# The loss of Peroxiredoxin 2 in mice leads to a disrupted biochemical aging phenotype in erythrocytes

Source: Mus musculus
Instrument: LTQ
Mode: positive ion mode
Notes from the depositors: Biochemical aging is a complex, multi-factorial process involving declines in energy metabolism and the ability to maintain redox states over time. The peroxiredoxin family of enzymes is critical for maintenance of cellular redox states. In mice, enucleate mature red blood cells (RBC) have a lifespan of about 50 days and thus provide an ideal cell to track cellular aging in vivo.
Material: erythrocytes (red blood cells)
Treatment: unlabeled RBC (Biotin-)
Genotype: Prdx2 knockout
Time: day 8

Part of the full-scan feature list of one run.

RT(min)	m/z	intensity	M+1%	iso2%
0.53	146.2	8.5e5	-	-
0.53	136.9	1.6e5	-	-
0.54	105.0	1.9e5	-	-
0.54	119.0	1.3e5	-	-
0.54	166.9	9.3e4	-	-
0.54	150.9	3.4e5	-	-
0.54	164.9	1.0e5	-	-
0.56	133.1	1.5e5	15	-
0.57	147.1	6.1e5	9	-
0.62	698.5	1.4e5	32	-
0.62	666.6	1.1e5	-	-
0.63	530.6	1.6e5	17	17
0.63	766.5	1.4e5	25	30
0.63	426.7	1.2e5	11	25
0.63	750.6	1.1e5	-	-
0.64	107.0	1.2e6	2	10
0.64	190.8	1.0e6	3	13
0.64	123.0	6.0e5	-	-
0.64	258.9	4.2e5	4	18
0.64	242.9	4.2e5	4	12
0.64	326.7	4.1e5	6	17
0.64	152.9	3.9e5	5	-
0.64	342.7	3.1e5	10	-
0.64	310.8	3.0e5	8	-
0.64	478.7	2.7e5	9	25
0.64	274.8	2.6e5	-	-
0.64	462.7	2.5e5	10	17
0.64	410.7	2.4e5	9	20
0.64	630.5	2.3e5	26	-
0.64	546.6	2.2e5	18	-
0.64	494.6	2.2e5	6	30
0.64	614.6	2.1e5	-	-
0.64	206.9	2.1e5	14	24
0.64	562.6	1.9e5	11	-
0.64	682.5	1.7e5	30	25
0.64	714.5	1.6e5	23	-
0.64	646.4	1.5e5	23	-
0.64	598.6	1.5e5	27	23
0.64	446.7	1.4e5	12	13
0.64	378.7	1.4e5	12	12
0.64	782.4	1.1e5	41	-
0.64	358.7	1.0e5	-	-
0.64	578.5	9.7e4	-	-
0.64	850.3	9.4e4	42	-
0.65	189.2	2.4e6	-	-
0.65	168.8	4.7e5	-	-
0.65	159.0	3.2e5	-	-
0.65	227.0	3.1e5	-	-
0.65	294.9	1.3e5	16	16
0.65	211.1	9.3e4	-	-
0.65	175.0	1.2e6	6	7
0.65	400.7	9.5e4	-	-
0.66	104.1	6.4e6	6	-
0.66	198.1	9.9e4	-	-
0.66	112.9	9.7e4	-	-
0.66	134.1	1.9e5	-	-
0.66	126.1	1.2e5	-	-
0.67	147.1	7.7e5	-	-
0.67	99.2	1.1e5	-	-
0.67	117.0	9.5e4	-	-
0.68	210.1	3.2e5	-	-
0.68	226.1	2.5e5	-	-
0.68	285.9	1.4e6	9	4
0.68	285.2	3.9e5	-	-
0.68	339.1	2.4e5	16	10
0.68	397.0	1.3e5	17	-
0.69	162.1	2.1e6	8	-
0.69	170.0	1.2e6	11	3
0.69	357.0	5.6e5	15	7
0.69	205.1	4.4e5	12	-
0.69	148.1	4.3e5	10	-
0.69	201.9	4.2e5	-	-
0.69	374.8	3.9e5	16	5
0.69	152.1	3.4e5	-	-
0.69	356.2	2.2e5	-	-
0.69	472.7	2.1e5	16	-
0.69	187.9	1.6e5	-	-
0.70	118.1	1.4e6	6	6
0.70	176.1	1.8e5	9	-
0.70	219.9	1.5e5	19	-
0.70	374.1	1.3e5	-	-
0.70	187.2	1.1e5	-	-
0.73	146.1	1.1e6	-	-
0.74	132.1	4.4e5	-	-
0.76	116.1	5.6e5	-	-
0.76	162.1	1.0e5	-	-
0.79	230.1	1.2e6	12	6
0.79	457.1	1.7e5	29	-
0.79	459.1	1.0e5	23	9
0.90	160.1	3.1e6	9	1
0.98	118.1	3.6e5	-	-
1.06	204.1	9.4e6	9	1
1.09	170.0	1.2e7	8	1
1.09	338.8	2.1e5	23	7
1.10	348.1	2.1e6	14	2
1.10	694.7	2.1e5	19	-
1.13	153.0	3.8e7	7	5
1.13	304.6	1.2e6	-	-
1.13	306.7	1.0e5	-	-
1.13	338.1	4.6e5	15	12
